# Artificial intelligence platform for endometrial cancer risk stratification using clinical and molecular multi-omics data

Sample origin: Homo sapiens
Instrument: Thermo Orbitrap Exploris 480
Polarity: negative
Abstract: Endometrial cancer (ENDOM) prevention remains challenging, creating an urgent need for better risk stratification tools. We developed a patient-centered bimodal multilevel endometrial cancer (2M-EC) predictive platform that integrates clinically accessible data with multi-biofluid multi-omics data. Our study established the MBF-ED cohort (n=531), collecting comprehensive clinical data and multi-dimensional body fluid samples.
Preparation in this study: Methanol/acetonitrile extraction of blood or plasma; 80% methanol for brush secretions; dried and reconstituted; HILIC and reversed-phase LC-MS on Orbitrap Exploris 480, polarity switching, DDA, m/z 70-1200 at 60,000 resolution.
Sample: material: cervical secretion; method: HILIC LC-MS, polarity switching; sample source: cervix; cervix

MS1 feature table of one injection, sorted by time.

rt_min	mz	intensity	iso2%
2.95	158.939	5.1e5	-
2.95	313.238	5.0e5	-
2.95	179.997	4.9e5	-
2.95	301.177	4.9e5	-
2.95	88.040	4.8e5	-
2.95	535.400	4.7e5	-
2.95	386.049	4.7e5	-
2.95	344.162	4.1e5	-
2.95	206.021	3.8e5	-
2.95	198.018	3.7e5	-
2.95	227.067	3.4e5	-
2.95	125.036	3.4e5	-
2.95	121.972	3.3e5	-
2.95	353.233	3.2e5	-
2.95	168.858	2.9e5	-
2.95	363.157	2.8e5	-
2.95	126.020	2.8e5	-
2.95	209.033	2.7e5	-
2.96	228.028	3.2e6	-
2.96	80.965	3.1e6	-
2.96	229.029	2.4e6	-
2.96	211.958	2.2e6	-
2.96	231.081	2.0e6	-
2.96	371.201	1.8e6	-
2.96	153.869	1.7e6	-
2.96	117.019	1.5e6	-
2.96	155.866	1.4e6	-
2.96	197.093	1.2e6	-
2.96	132.900	1.1e6	-
2.96	71.014	1.1e6	-
2.96	137.892	1.1e6	-
2.96	159.030	9.9e5	-
2.96	148.077	9.7e5	-
2.96	226.012	9.7e5	-
2.96	311.223	9.7e5	-
2.96	195.041	9.3e5	-
2.96	223.976	9.3e5	-
2.96	299.186	9.1e5	-
2.96	343.169	8.2e5	-
2.96	191.020	8.1e5	-
